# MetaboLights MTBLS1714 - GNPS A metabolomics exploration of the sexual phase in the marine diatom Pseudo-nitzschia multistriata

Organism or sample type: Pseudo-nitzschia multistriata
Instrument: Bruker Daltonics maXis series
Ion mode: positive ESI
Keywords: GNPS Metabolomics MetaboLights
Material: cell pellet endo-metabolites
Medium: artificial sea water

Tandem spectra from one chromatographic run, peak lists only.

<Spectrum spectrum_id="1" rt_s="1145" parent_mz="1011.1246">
<mzs>681.4118 681.9145 682.4154 683.4187</mzs>
<intensities>100 6 46 11</intensities>
</Spectrum>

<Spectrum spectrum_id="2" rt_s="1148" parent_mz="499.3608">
<mzs>90.9771 226.9507 499.3604</mzs>
<intensities>5 6 100</intensities>
</Spectrum>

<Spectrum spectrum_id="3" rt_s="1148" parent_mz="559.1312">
<mzs>559.1299 559.3918</mzs>
<intensities>100 5</intensities>
</Spectrum>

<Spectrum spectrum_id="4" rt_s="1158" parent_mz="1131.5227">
<mzs>431.1865 433.2387 445.2021 447.2163 460.2255 461.2318 462.2348 505.2238 506.2263 533.2548 534.2573 593.2757 594.2787 595.2830</mzs>
<intensities>5 4 3 9 16 16 4 12 4 39 14 100 37 9</intensities>
</Spectrum>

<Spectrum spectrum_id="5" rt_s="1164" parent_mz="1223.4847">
<mzs>447.2167 460.2255 461.2330 505.2224 533.2537 534.2583 593.2753 594.2785 595.2817</mzs>
<intensities>5 8 10 8 37 13 100 42 9</intensities>
</Spectrum>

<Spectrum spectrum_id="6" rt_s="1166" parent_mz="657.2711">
<mzs>109.1011 368.3528 369.3560 655.5327 657.2719</mzs>
<intensities>9 11 7 8 100</intensities>
</Spectrum>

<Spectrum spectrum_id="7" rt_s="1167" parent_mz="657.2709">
<mzs>105.0703 109.1008 301.2117 368.3540 369.3547 377.2429 381.2971 655.5319 657.2708</mzs>
<intensities>3 9 10 7 9 4 4 10 100</intensities>
</Spectrum>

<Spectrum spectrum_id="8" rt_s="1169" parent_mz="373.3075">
<mzs>299.1646 373.3079</mzs>
<intensities>8 100</intensities>
</Spectrum>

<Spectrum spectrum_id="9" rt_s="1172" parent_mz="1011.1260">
<mzs>681.4106 681.9135 682.4142 683.4182</mzs>
<intensities>100 3 46 12</intensities>
</Spectrum>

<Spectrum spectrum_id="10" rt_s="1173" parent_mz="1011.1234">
<mzs>681.4121 681.9135 682.4153 683.4186 684.4222</mzs>
<intensities>100 3 45 11 2</intensities>
</Spectrum>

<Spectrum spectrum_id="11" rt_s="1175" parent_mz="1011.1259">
<mzs>681.4123 681.9141 682.4156 683.4189</mzs>
<intensities>100 3 48 12</intensities>
</Spectrum>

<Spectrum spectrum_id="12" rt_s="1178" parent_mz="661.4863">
<mzs>109.1014 119.0853 165.0317 659.2860 659.3234 661.4853</mzs>
<intensities>9 2 2 3 100 83</intensities>
</Spectrum>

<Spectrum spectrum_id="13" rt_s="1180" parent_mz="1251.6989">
<mzs>447.2161 460.2254 461.2318 462.2371 505.2226 533.2541 534.2574 535.2596 565.2785 593.2754 594.2786 595.2816 659.3217</mzs>
<intensities>2 7 8 3 5 61 24 4 2 100 41 8 3</intensities>
</Spectrum>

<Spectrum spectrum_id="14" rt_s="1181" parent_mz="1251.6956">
<mzs>460.2246 461.2318 462.2363 492.2527 505.2219 533.2542 534.2576 535.2618 565.2787 593.2766 594.2795 595.2830 659.3214 681.4109</mzs>
<intensities>7 7 3 2 5 57 22 3 2 100 36 8 3 3</intensities>
</Spectrum>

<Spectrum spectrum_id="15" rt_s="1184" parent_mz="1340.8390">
<mzs>467.2914 527.3124 528.3171 603.3802 604.3837 621.3919 622.3949 681.4119 682.4151 683.4183</mzs>
<intensities>2 6 2 7 3 5 2 100 49 13</intensities>
</Spectrum>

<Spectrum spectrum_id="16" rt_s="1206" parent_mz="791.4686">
<mzs>391.3180 791.4682</mzs>
<intensities>3 100</intensities>
</Spectrum>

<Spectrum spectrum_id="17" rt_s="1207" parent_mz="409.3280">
<mzs>355.2267 355.2441 356.2473 409.3280</mzs>
<intensities>17 25 4 100</intensities>
</Spectrum>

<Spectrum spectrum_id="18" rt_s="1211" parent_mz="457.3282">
<mzs>455.3696 457.3285</mzs>
<intensities>21 100</intensities>
</Spectrum>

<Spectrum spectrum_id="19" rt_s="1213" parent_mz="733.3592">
<mzs>409.1735 677.2964 733.3588</mzs>
<intensities>6 4 100</intensities>
</Spectrum>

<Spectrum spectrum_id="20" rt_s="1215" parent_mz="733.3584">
<mzs>409.1736 677.2946 733.3584</mzs>
<intensities>8 3 100</intensities>
</Spectrum>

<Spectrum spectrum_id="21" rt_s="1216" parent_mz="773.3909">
<mzs>90.9769 113.0960 181.0260 226.9512 362.9264 409.1745 410.1784 447.2834 455.1347 456.1387 661.3011 662.3062 773.3898</mzs>
<intensities>4 4 3 8 4 18 5 4 9 3 17 5 100</intensities>
</Spectrum>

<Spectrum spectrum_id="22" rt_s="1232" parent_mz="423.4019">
<mzs>67.0543 69.0695 83.0852 101.0423 137.1325 283.2437 353.3232 354.3260 355.3241 423.4002</mzs>
<intensities>5 4 4 5 4 5 100 28 5 10</intensities>
</Spectrum>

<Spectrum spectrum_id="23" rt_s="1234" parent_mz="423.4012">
<mzs>67.0542 69.0696 81.0700 95.0854 101.0421 115.0584 137.1327 283.2458 353.3033 353.3235 354.3059 354.3277 355.3267 423.4017</mzs>
<intensities>5 4 2 4 6 3 3 4 16 100 4 24 4 9</intensities>
</Spectrum>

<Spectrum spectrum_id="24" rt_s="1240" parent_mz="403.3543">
<mzs>401.3392 403.3546</mzs>
<intensities>21 100</intensities>
</Spectrum>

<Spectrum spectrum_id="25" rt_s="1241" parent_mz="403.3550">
<mzs>401.3387 403.3544</mzs>
<intensities>29 100</intensities>
</Spectrum>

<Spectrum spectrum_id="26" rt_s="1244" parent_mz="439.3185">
<mzs>421.3098 437.3335 437.3608 439.3186</mzs>
<intensities>3 4 5 100</intensities>
</Spectrum>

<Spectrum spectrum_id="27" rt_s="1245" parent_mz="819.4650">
<mzs>517.2395 817.4874 819.4647</mzs>
<intensities>6 6 100</intensities>
</Spectrum>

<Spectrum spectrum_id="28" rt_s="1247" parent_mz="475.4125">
<mzs>417.3705 418.3731 473.3462 473.3965 475.4121</mzs>
<intensities>21 6 7 22 100</intensities>
</Spectrum>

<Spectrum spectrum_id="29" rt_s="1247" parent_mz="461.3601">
<mzs>231.1357 235.1311 407.2196 421.2709 459.3802 461.3601</mzs>
<intensities>4 4 11 5 24 100</intensities>
</Spectrum>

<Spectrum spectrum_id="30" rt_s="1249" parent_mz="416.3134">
<mzs>138.0915 416.3137</mzs>
<intensities>13 100</intensities>
</Spectrum>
